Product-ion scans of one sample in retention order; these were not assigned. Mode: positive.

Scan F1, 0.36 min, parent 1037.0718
116.070   100 / 117.073   10 / 118.071   4 / 130.084   5 / 134.103   6 /
147.113   4 / 156.077   6 / 158.012   4 / 171.052   6 / 175.117   4 /
193.001   4 / 194.029   4 / 196.032   6 / 198.081   4 / 578.922   3 /
634.233   4 / 645.890   5 / 676.710   3 / 695.766   4 / 713.527   5 /
728.349   4 / 773.225   5 / 796.677   5 / 838.266   4 / 841.203   4 /
922.010   47 / 923.007   13 / 923.131   4 / 924.009   4 / 943.984   3

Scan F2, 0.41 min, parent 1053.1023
133.092   11 / 133.110   8 / 810.240   7 / 841.440   7 / 921.641   5 /
922.007   100 / 922.122   7 / 923.013   10 / 924.013   10

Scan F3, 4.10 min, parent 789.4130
68.956   8 / 89.068   9 / 120.077   17 / 141.103   11 / 169.096   11 /
189.122   18 / 217.130   18 / 227.171   10 / 245.132   20 / 251.310   9 /
262.190   8 / 286.143   13 / 316.163   11 / 334.148   8 / 360.152   20 /
417.177   25 / 417.282   8 / 431.193   28 / 471.201   8 / 488.215   15 /
489.213   8 / 498.214   8 / 502.267   16 / 503.272   19 / 530.260   21 /
531.263   9 / 573.306   71 / 574.300   29 / 574.364   11 / 583.284   8 /
601.299   53 / 602.300   32 / 625.334   11 / 714.382   29 / 715.388   8 /
789.417   100

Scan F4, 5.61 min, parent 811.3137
135.005   14 / 136.076   10 / 142.901   11 / 326.759   12 / 337.190   14 /
338.999   13 / 339.281   9 / 365.175   11 / 370.945   11 / 381.219   14 /
383.123   10 / 385.262   12 / 409.048   11 / 409.080   10 / 409.154   18 /
425.137   100 / 425.196   21 / 427.137   20 / 428.142   11 / 429.199   15 /
452.905   16 / 477.018   11 / 481.130   11 / 508.198   12 / 519.074   14 /
542.905   12 / 589.095   10 / 632.958   17 / 645.255   11 / 657.150   13 /
664.042   9 / 675.313   11 / 704.868   12 / 708.287   14 / 730.025   12 /
751.858   11

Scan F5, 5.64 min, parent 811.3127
161.014   5 / 183.138   4 / 242.156   4 / 244.995   4 / 267.122   5 /
344.755   5 / 352.109   6 / 354.875   4 / 368.709   5 / 400.899   5 /
404.893   5 / 409.160   11 / 410.182   6 / 421.239   5 / 425.139   100 /
425.230   6 / 426.139   39 / 426.205   6 / 427.138   9 / 452.127   4 /
455.846   5 / 460.718   4 / 513.180   6 / 535.115   6 / 570.324   5 /
570.856   4 / 575.072   5 / 587.046   5 / 607.106   5 / 630.904   5 /
660.993   4 / 667.648   6 / 670.991   5 / 691.056   4 / 773.083   6 /
806.827   6

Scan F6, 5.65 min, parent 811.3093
83.048   4 / 86.095   2 / 96.078   3 / 176.060   3 / 184.077   2 /
192.043   3 / 199.152   3 / 200.036   3 / 202.117   3 / 208.069   2 /
250.967   3 / 267.125   2 / 288.846   2 / 300.989   3 / 350.860   3 /
387.190   2 / 396.458   2 / 409.160   6 / 412.174   2 / 423.837   5 /
425.139   100 / 425.214   7 / 426.026   4 / 426.059   3 / 426.140   41 /
426.871   3 / 427.139   12 / 428.145   3 / 428.191   4 / 529.080   3 /
553.086   2 / 562.928   2 / 571.151   2 / 575.105   3 / 614.909   3 /
737.250   3

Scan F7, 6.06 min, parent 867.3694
162.052   7 / 171.144   8 / 231.154   6 / 236.975   10 / 285.243   8 /
326.917   7 / 330.861   7 / 343.122   8 / 365.973   9 / 369.007   6 /
398.777   9 / 437.189   17 / 438.192   9 / 438.794   10 / 453.117   6 /
453.169   100 / 454.074   8 / 454.172   48 / 455.165   11 / 456.174   6 /
456.946   6 / 474.049   6 / 483.085   6 / 511.826   7 / 547.012   7 /
591.534   6 / 605.144   6 / 640.758   8 / 686.944   6 / 716.968   8 /
717.122   6 / 725.981   8 / 738.093   7 / 790.127   6 / 809.918   6 /
829.960   8

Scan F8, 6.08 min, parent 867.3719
117.090   3 / 185.072   4 / 191.127   4 / 226.945   3 / 233.177   3 /
246.906   3 / 396.822   3 / 401.931   3 / 409.969   4 / 415.198   4 /
437.186   13 / 437.263   4 / 438.189   4 / 452.182   5 / 453.168   100 /
453.229   4 / 453.750   3 / 454.172   27 / 455.169   11 / 456.165   4 /
478.870   3 / 495.016   3 / 498.889   3 / 530.101   4 / 537.181   3 /
555.914   3 / 592.434   3 / 595.132   3 / 605.547   3 / 622.023   3 /
665.672   3 / 669.185   3 / 705.163   3 / 712.361   3 / 747.161   3 /
827.328   3

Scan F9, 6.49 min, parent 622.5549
127.151   7 / 128.953   10 / 149.034   10 / 177.064   10 / 182.045   9 /
233.077   9 / 241.862   9 / 243.134   9 / 245.044   11 / 282.283   8 /
283.272   11 / 320.262   12 / 322.122   8 / 322.272   100 / 322.313   10 /
323.273   29 / 324.261   8 / 324.272   8 / 325.165   8 / 342.238   11 /
348.830   14 / 352.001   10 / 363.320   8 / 367.915   8 / 376.891   8 /
382.730   9 / 408.027   8 / 426.777   7 / 431.120   9 / 477.939   12 /
522.244   8 / 522.285   8 / 536.734   9 / 541.031   8 / 558.022   11 /
578.017   8

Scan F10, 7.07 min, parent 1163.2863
79.015   10 / 112.893   5 / 117.937   7 / 140.066   6 / 226.104   6 /
226.948   5 / 228.066   9 / 242.283   100 / 243.291   17 / 244.290   6 /
256.021   6 / 313.279   6 / 339.164   6 / 372.175   5 / 396.755   8 /
512.203   6 / 702.763   5 / 713.990   5 / 725.547   9 / 756.546   6 /
760.713   6 / 786.611   6 / 806.561   5 / 808.674   6 / 852.566   7 /
865.453   6 / 898.035   6 / 918.487   6 / 920.983   5 / 922.006   23 /
923.001   9 / 923.039   6 / 997.401   5 / 1046.250   6 / 1124.923   7 /
1126.424   5

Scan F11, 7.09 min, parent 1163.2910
54.935   10 / 104.103   10 / 240.960   5 / 242.284   100 / 243.286   25 /
244.301   6 / 253.104   8 / 264.872   7 / 283.152   5 / 475.773   6 /
512.190   5 / 557.232   7 / 577.501   8 / 591.467   6 / 703.396   6 /
715.075   8 / 726.562   8 / 783.576   7 / 791.005   7 / 798.930   5 /
832.579   5 / 848.509   5 / 857.659   7 / 862.632   7 / 922.014   17 /
922.106   8 / 922.318   9 / 923.001   15 / 932.178   5 / 932.925   5 /
960.361   6 / 970.552   8 / 990.489   7 / 1038.197   6 / 1046.849   5 /
1075.606   6

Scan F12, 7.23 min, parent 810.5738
89.077   15 / 126.954   8 / 133.081   9 / 135.005   11 / 184.074   100 /
185.076   11 / 205.124   10 / 213.118   10 / 230.200   10 / 242.286   12 /
267.268   10 / 273.127   8 / 273.222   12 / 291.196   16 / 291.232   13 /
309.186   9 / 310.306   9 / 341.297   14 / 352.064   9 / 369.064   9 /
428.993   8 / 447.355   10 / 449.093   12 / 508.315   9 / 535.303   11 /
551.494   11 / 551.550   9 / 562.528   8 / 634.049   9 / 659.430   10 /
663.290   9 / 667.520   11 / 693.232   10 / 696.480   8 / 750.566   9 /
810.568   11

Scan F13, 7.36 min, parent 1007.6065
82.948   11 / 170.030   12 / 215.057   11 / 301.154   9 / 341.299   12 /
344.884   9 / 350.674   10 / 369.247   10 / 427.282   8 / 444.245   9 /
455.994   13 / 465.227   15 / 465.310   12 / 482.207   12 / 483.327   10 /
485.346   11 / 501.414   8 / 504.310   23 / 505.318   9 / 524.371   25 /
525.369   14 / 526.287   100 / 527.288   59 / 527.394   16 / 528.293   19 /
540.744   14 / 553.189   9 / 614.283   11 / 726.556   10 / 739.373   13 /
763.484   10 / 781.256   11 / 806.583   11 / 922.015   13 / 932.930   10 /
939.547   9

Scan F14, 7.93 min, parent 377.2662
81.964   21 / 110.072   29 / 121.031   21 / 124.998   23 / 128.147   38 /
145.112   29 / 151.075   31 / 156.068   43 / 169.099   34 / 181.076   34 /
182.082   100 / 194.094   27 / 195.096   32 / 215.072   33 / 228.085   20 /
246.141   33 / 252.115   39 / 264.261   34 / 359.217   26

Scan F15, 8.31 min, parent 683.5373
111.118   8 / 147.082   10 / 177.085   12 / 184.076   8 / 204.168   12 /
205.927   8 / 265.147   9 / 279.192   10 / 288.252   8 / 296.132   7 /
296.940   10 / 298.027   8 / 334.069   10 / 337.197   7 / 341.118   8 /
353.268   100 / 354.266   9 / 399.337   8 / 401.222   10 / 405.205   8 /
423.932   11 / 426.342   8 / 439.192   11 / 495.267   9 / 542.451   9 /
547.193   10 / 551.305   8 / 552.339   11 / 554.967   11 / 557.428   8 /
566.523   10 / 569.489   9 / 618.394   10 / 633.138   8 / 635.220   9 /
666.652   9

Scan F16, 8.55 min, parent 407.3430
59.078   3 / 86.095   2 / 95.083   4 / 133.083   3 / 137.136   3 /
146.993   2 / 151.097   3 / 157.098   3 / 159.070   2 / 162.855   3 /
166.054   2 / 170.085   3 / 182.080   10 / 183.087   2 / 185.069   2 /
195.094   2 / 201.168   2 / 209.097   2 / 217.203   3 / 241.192   2 /
251.043   4 / 263.115   3 / 264.268   2 / 265.270   3 / 273.137   2 /
279.192   4 / 293.160   2 / 294.001   2 / 307.214   3 / 311.269   2 /
345.231   3 / 390.362   3 / 402.166   2 / 404.338   3 / 405.350   3 /
407.342   100

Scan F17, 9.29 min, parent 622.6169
51.925   14 / 101.071   18 / 105.120   14 / 109.100   13 / 122.075   11 /
123.067   10 / 184.072   36 / 217.126   13 / 233.199   13 / 241.121   11 /
248.903   15 / 252.263   14 / 253.275   14 / 258.103   12 / 263.090   14 /
264.266   100 / 264.309   13 / 265.277   15 / 266.284   13 / 278.114   12 /
282.282   38 / 309.270   12 / 309.326   12 / 312.326   11 / 313.145   19 /
328.292   10 / 341.342   14 / 355.366   12 / 359.059   14 / 367.237   12 /
440.362   13 / 441.309   13 / 510.433   14 / 604.609   15 / 619.458   11 /
619.606   14

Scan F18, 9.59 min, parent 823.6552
86.106   6 / 158.113   5 / 184.073   33 / 185.075   6 / 195.130   5 /
220.130   5 / 264.269   5 / 266.239   6 / 268.004   5 / 270.181   5 /
282.272   5 / 423.322   100 / 423.392   5 / 424.325   28 / 425.330   6 /
425.398   5 / 441.334   24 / 441.446   6 / 442.332   12 / 464.412   5 /
489.410   5 / 503.378   5 / 577.519   5 / 627.368   6 / 643.504   5 /
651.529   5 / 683.577   5 / 697.471   6 / 739.545   7 / 753.581   9 /
756.548   5 / 757.557   7 / 762.521   6 / 766.568   5 / 782.578   5 /
810.588   5

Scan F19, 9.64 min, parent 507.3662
81.067   9 / 86.097   8 / 132.097   10 / 133.083   6 / 147.109   7 /
157.095   6 / 161.092   8 / 165.087   6 / 173.077   7 / 175.165   8 /
177.824   8 / 191.056   10 / 193.152   6 / 195.100   19 / 201.089   8 /
203.132   7 / 213.172   6 / 220.210   8 / 225.086   7 / 227.274   7 /
229.142   8 / 230.147   8 / 244.236   9 / 251.130   7 / 255.233   9 /
266.275   12 / 281.298   9 / 283.168   8 / 333.219   8 / 338.230   7 /
342.315   7 / 388.287   6 / 451.324   8 / 499.928   8 / 505.334   10 /
507.362   100

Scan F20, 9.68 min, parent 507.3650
56.978   3 / 86.099   4 / 87.095   4 / 117.071   5 / 125.073   3 /
127.039   4 / 132.102   7 / 134.089   4 / 139.168   4 / 144.105   4 /
174.143   4 / 176.097   4 / 177.111   4 / 184.081   3 / 195.099   14 /
196.105   3 / 203.067   4 / 205.192   3 / 227.133   5 / 229.145   3 /
230.151   3 / 233.165   4 / 251.120   6 / 255.238   4 / 265.265   4 /
279.162   4 / 306.274   3 / 313.276   9 / 315.291   4 / 322.129   3 /
324.323   4 / 342.282   5 / 364.326   5 / 437.018   4 / 472.163   4 /
507.365   100

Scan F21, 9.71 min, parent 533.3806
95.087   11 / 109.099   10 / 111.080   11 / 144.099   10 / 171.077   11 /
171.121   12 / 179.104   13 / 184.899   12 / 201.030   11 / 208.118   13 /
210.987   10 / 239.103   14 / 240.171   11 / 252.262   11 / 254.250   16 /
264.260   14 / 266.174   11 / 267.187   12 / 282.279   25 / 295.173   15 /
313.273   11 / 317.345   15 / 324.349   15 / 339.288   19 / 347.140   10 /
363.010   10 / 394.351   10 / 409.346   13 / 457.346   14 / 459.887   11 /
481.331   11 / 524.923   12 / 531.246   11 / 531.365   11 / 531.440   15 /
533.382   100

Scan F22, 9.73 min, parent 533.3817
111.078   14 / 117.088   15 / 135.118   21 / 135.942   16 / 147.068   13 /
149.022   13 / 175.081   18 / 195.104   23 / 215.087   14 / 225.125   14 /
229.143   15 / 233.150   12 / 264.255   12 / 264.326   12 / 268.134   12 /
277.160   13 / 280.263   15 / 281.294   12 / 282.280   62 / 299.306   14 /
313.184   41 / 339.285   23 / 352.803   14 / 375.292   14 / 376.294   15 /
383.255   17 / 405.194   13 / 461.257   12 / 473.318   12 / 490.390   16 /
512.298   13 / 515.746   20 / 530.545   13 / 531.368   12 / 531.407   13 /
533.380   100

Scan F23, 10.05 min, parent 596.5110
89.060   13 / 113.130   12 / 124.994   13 / 131.071   13 / 132.108   14 /
133.084   14 / 149.095   12 / 164.037   14 / 184.078   28 / 188.081   13 /
197.121   14 / 214.135   14 / 239.143   13 / 239.168   18 / 240.214   18 /
251.251   15 / 265.141   14 / 279.289   16 / 283.179   16 / 300.183   14 /
309.332   13 / 310.311   100 / 311.318   38 / 313.290   13 / 315.210   12 /
327.335   22 / 328.335   21 / 329.218   13 / 338.337   26 / 375.138   13 /
437.185   17 / 439.766   21 / 478.218   15 / 555.390   13 / 580.482   15 /
593.955   13

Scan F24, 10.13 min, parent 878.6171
115.079   15 / 184.074   40 / 211.204   14 / 246.925   14 / 264.271   32 /
268.005   36 / 272.258   16 / 283.293   14 / 284.003   32 / 303.981   33 /
305.979   45 / 306.981   15 / 310.944   14 / 322.012   18 / 506.491   22 /
512.393   13 / 517.907   17 / 518.493   63 / 519.506   37 / 523.245   14 /
536.501   100 / 555.507   14 / 571.499   19 / 576.515   14 / 599.494   14 /
603.525   60 / 605.552   15 / 624.446   13 / 631.509   20 / 698.551   16 /
700.574   15 / 701.579   17 / 781.541   14 / 808.573   28 / 813.505   14 /
861.609   16

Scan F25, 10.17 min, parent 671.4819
81.072   17 / 93.066   13 / 97.100   21 / 100.076   11 / 115.077   11 /
124.077   11 / 131.050   11 / 147.114   11 / 157.123   15 / 183.144   12 /
189.126   11 / 192.995   11 / 202.105   11 / 235.948   13 / 239.140   12 /
242.280   14 / 251.260   17 / 262.227   12 / 279.233   13 / 283.266   17 /
311.294   15 / 311.322   13 / 319.219   13 / 333.208   11 / 333.277   11 /
339.285   13 / 368.274   12 / 371.251   11 / 379.245   12 / 389.220   12 /
410.364   12 / 538.260   12 / 581.468   12 / 636.523   11 / 667.592   14 /
671.487   100

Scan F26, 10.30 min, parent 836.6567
80.956   10 / 99.081   13 / 117.095   13 / 147.988   10 / 184.072   100 /
185.078   16 / 186.076   12 / 211.100   10 / 218.926   13 / 233.180   10 /
242.290   12 / 247.118   10 / 248.871   12 / 265.109   10 / 277.210   15 /
344.276   15 / 351.327   9 / 388.994   10 / 425.309   10 / 536.049   11 /
577.515   12 / 599.525   10 / 601.400   10 / 604.333   10 / 610.385   11 /
649.526   11 / 652.654   10 / 721.482   14 / 778.538   10 / 780.556   19 /
781.558   21 / 800.528   10 / 832.554   13 / 834.599   28 / 834.679   10 /
836.656   82

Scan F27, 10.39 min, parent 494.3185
91.050   10 / 136.085   10 / 147.115   22 / 213.788   10 / 214.248   10 /
233.080   10 / 253.043   82 / 253.100   11 / 254.040   30 / 261.158   10 /
273.206   9 / 283.269   10 / 293.129   11 / 299.982   10 / 300.110   11 /
305.134   14 / 309.106   76 / 310.102   22 / 354.338   12 / 363.175   12 /
365.166   100 / 366.165   9 / 367.172   11 / 367.850   11 / 376.355   13 /
396.389   10 / 397.384   12 / 405.326   46 / 406.329   14 / 407.405   10 /
421.229   11 / 433.326   10 / 434.328   24 / 452.330   10 / 452.359   10 /
492.451   16

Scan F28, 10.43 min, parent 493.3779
115.075   11 / 118.954   11 / 124.082   9 / 152.012   13 / 161.135   12 /
180.883   9 / 186.823   12 / 209.105   10 / 220.789   12 / 225.155   11 /
253.046   16 / 254.050   10 / 254.085   9 / 266.181   9 / 270.326   10 /
271.047   9 / 309.105   28 / 342.334   13 / 363.182   11 / 365.165   35 /
388.361   14 / 401.393   10 / 405.327   89 / 405.404   9 / 406.328   44 /
407.334   11 / 417.307   9 / 433.321   100 / 434.329   38 / 434.389   10 /
451.249   11 / 451.333   37 / 452.333   48 / 454.329   34 / 491.414   9 /
493.376   22

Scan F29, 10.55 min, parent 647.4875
109.099   8 / 111.080   5 / 118.095   5 / 126.098   6 / 208.001   5 /
239.239   5 / 249.123   4 / 253.277   5 / 262.179   5 / 262.253   9 /
263.755   4 / 264.270   22 / 265.275   4 / 265.279   4 / 282.284   7 /
298.275   4 / 313.273   8 / 314.272   5 / 319.947   4 / 335.222   6 /
337.241   5 / 367.382   5 / 385.146   4 / 499.198   7 / 507.380   5 /
517.275   4 / 533.373   5 / 537.290   4 / 587.566   5 / 603.441   4 /
624.770   5 / 638.353   4 / 644.520   4 / 644.632   6 / 645.477   6 /
647.490   100

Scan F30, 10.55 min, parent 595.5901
105.073   12 / 108.920   15 / 121.100   16 / 132.099   13 / 144.085   13 /
169.136   17 / 176.027   19 / 177.128   13 / 193.012   15 / 221.120   15 /
231.802   16 / 263.168   15 / 264.330   12 / 271.004   13 / 282.278   15 /
283.207   19 / 291.221   13 / 299.309   12 / 309.327   15 / 310.237   15 /
310.314   100 / 311.319   28 / 312.334   13 / 327.340   48 / 328.315   14 /
328.343   12 / 353.171   15 / 415.317   14 / 422.368   14 / 426.052   18 /
437.382   14 / 475.342   12 / 493.220   12 / 507.412   16 / 593.471   12 /
593.586   16

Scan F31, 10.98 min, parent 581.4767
103.043   17 / 103.076   14 / 141.124   15 / 157.125   16 / 171.061   14 /
174.164   12 / 188.149   11 / 196.948   11 / 202.089   14 / 216.927   11 /
254.283   15 / 255.154   14 / 256.257   16 / 266.239   12 / 271.268   13 /
280.266   13 / 281.297   12 / 282.280   100 / 283.281   11 / 285.240   13 /
286.245   13 / 294.250   13 / 295.273   13 / 298.260   16 / 299.304   21 /
300.286   12 / 304.160   17 / 310.309   11 / 324.288   19 / 325.293   22 /
372.337   12 / 378.340   11 / 388.774   11 / 578.495   12 / 579.449   11 /
579.519   12

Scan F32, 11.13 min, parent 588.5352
85.067   12 / 87.042   10 / 95.089   15 / 117.095   11 / 147.116   17 /
151.062   10 / 151.145   10 / 162.049   13 / 171.105   11 / 189.120   9 /
195.941   11 / 200.135   11 / 208.132   12 / 210.098   12 / 233.225   10 /
242.171   10 / 251.113   13 / 261.975   12 / 271.175   12 / 296.275   11 /
310.318   10 / 312.262   12 / 343.221   12 / 351.002   9 / 388.371   14 /
402.094   13 / 425.394   10 / 481.147   10 / 527.353   11 / 543.367   11 /
561.551   9 / 570.519   10 / 570.570   10 / 584.693   11 / 586.529   13 /
588.541   100

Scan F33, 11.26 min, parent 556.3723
87.044   55 / 89.059   45 / 122.101   50 / 135.086   67 / 137.045   49 /
149.129   45 / 157.121   61 / 173.130   48 / 177.115   49 / 185.130   63 /
203.133   46 / 205.104   47 / 220.104   51 / 224.151   57 / 226.949   62 /
240.264   67 / 251.169   58 / 252.267   74 / 252.289   45 / 252.991   49 /
253.272   52 / 259.975   60 / 270.245   46 / 282.277   54 / 283.270   44 /
293.256   46 / 298.295   43 / 363.173   69 / 384.943   50 / 395.190   41 /
475.376   50 / 493.440   53 / 506.499   47 / 509.415   41 / 554.475   53 /
554.564   100

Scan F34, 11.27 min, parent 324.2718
99.014   12 / 101.017   8 / 109.065   9 / 111.084   13 / 112.020   10 /
115.069   5 / 116.013   13 / 123.120   10 / 126.035   28 / 140.056   11 /
161.094   8 / 183.093   11 / 186.221   8 / 193.078   7 / 194.076   6 /
196.123   8 / 198.124   10 / 212.091   7 / 215.136   7 / 241.115   6 /
257.107   7 / 269.098   10 / 279.099   8 / 308.149   6 / 316.347   10 /
322.201   6 / 324.272   100

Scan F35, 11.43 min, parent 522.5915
88.033   18 / 107.085   20 / 124.088   15 / 133.087   26 / 147.048   20 /
150.074   23 / 154.100   17 / 179.141   22 / 204.918   23 / 210.998   20 /
216.160   12 / 227.205   15 / 264.270   16 / 266.287   14 / 268.267   16 /
284.293   13 / 295.256   16 / 298.356   14 / 336.365   16 / 382.369   15 /
383.363   13 / 385.218   17 / 424.423   12 / 425.455   19 / 427.195   12 /
433.345   18 / 434.370   13 / 441.362   13 / 447.443   13 / 455.815   18 /
461.388   13 / 462.366   17 / 463.992   18 / 465.547   12 / 480.410   13 /
522.599   100

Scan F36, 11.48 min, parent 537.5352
147.067   10 / 149.044   11 / 167.055   10 / 211.013   5 / 221.083   6 /
239.099   8 / 241.290   5 / 254.247   14 / 254.280   5 / 255.254   5 /
262.253   18 / 262.297   5 / 263.261   9 / 264.268   12 / 265.158   6 /
280.259   5 / 281.054   15 / 281.298   8 / 282.279   100 / 283.049   6 /
283.281   24 / 284.290   9 / 286.014   5 / 295.094   5 / 299.062   24 /
299.306   20 / 300.061   11 / 301.056   10 / 301.309   5 / 309.332   7 /
344.969   7 / 359.024   6 / 361.025   5 / 415.036   8 / 417.032   11 /
450.452   5

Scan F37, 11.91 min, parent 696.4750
87.042   10 / 91.069   11 / 115.071   12 / 122.101   14 / 149.098   11 /
157.123   12 / 169.026   13 / 171.160   10 / 205.158   11 / 233.172   18 /
267.044   15 / 277.236   10 / 311.285   19 / 336.369   12 / 341.312   16 /
369.348   22 / 455.199   14 / 456.204   19 / 475.293   18 / 483.365   12 /
511.261   59 / 512.256   12 / 530.022   10 / 566.357   10 / 567.321   82 /
567.394   10 / 567.456   12 / 568.321   32 / 577.505   14 / 623.387   100 /
623.497   10 / 624.392   18 / 625.385   12 / 631.481   14 / 694.635   15 /
694.729   10

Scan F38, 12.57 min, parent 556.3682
87.039   45 / 93.070   50 / 101.057   50 / 115.077   39 / 133.083   40 /
134.087   38 / 163.068   39 / 175.012   42 / 177.117   44 / 178.872   53 /
181.067   41 / 183.203   39 / 189.123   36 / 208.146   45 / 213.152   38 /
221.205   45 / 226.951   41 / 254.287   40 / 255.284   41 / 276.154   37 /
282.304   39 / 284.300   47 / 309.245   40 / 314.240   48 / 316.209   37 /
327.197   66 / 339.332   38 / 353.995   45 / 404.069   41 / 422.259   47 /
472.517   37 / 496.959   45 / 538.591   37 / 553.516   36 / 554.477   42 /
554.558   100

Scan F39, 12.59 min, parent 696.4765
117.088   7 / 145.083   6 / 156.991   6 / 159.087   8 / 165.162   5 /
175.139   8 / 233.165   6 / 247.252   5 / 270.146   5 / 277.262   6 /
281.215   6 / 285.176   6 / 301.003   6 / 310.274   6 / 312.286   7 /
367.332   5 / 372.309   6 / 389.248   7 / 392.309   6 / 395.244   6 /
397.302   7 / 432.997   5 / 466.552   7 / 505.884   5 / 512.113   5 /
560.500   100 / 561.504   52 / 562.499   11 / 566.732   5 / 567.338   6 /
577.537   7 / 632.518   7 / 692.740   6 / 693.601   10 / 694.499   6 /
694.626   14

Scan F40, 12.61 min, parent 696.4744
87.041   6 / 115.077   5 / 163.000   6 / 176.129   5 / 188.029   4 /
189.162   5 / 206.904   4 / 233.177   4 / 234.174   5 / 242.289   5 /
261.164   5 / 264.267   9 / 273.209   5 / 282.269   4 / 282.303   5 /
307.266   5 / 308.271   4 / 311.295   4 / 311.357   6 / 355.065   4 /
407.305   5 / 412.424   4 / 469.993   5 / 484.348   5 / 511.263   5 /
559.758   5 / 560.501   100 / 561.506   37 / 562.502   12 / 563.506   4 /
639.561   4 / 653.592   4 / 667.452   5 / 678.654   5 / 693.602   7 /
694.616   12

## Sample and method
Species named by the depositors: Homo sapiens
Instrument: maXis
Preparation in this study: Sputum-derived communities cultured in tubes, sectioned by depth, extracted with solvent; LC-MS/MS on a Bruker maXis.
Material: sputum culture section
Treatment: untreated
Project: 3D WinCF Tubes
MassIVE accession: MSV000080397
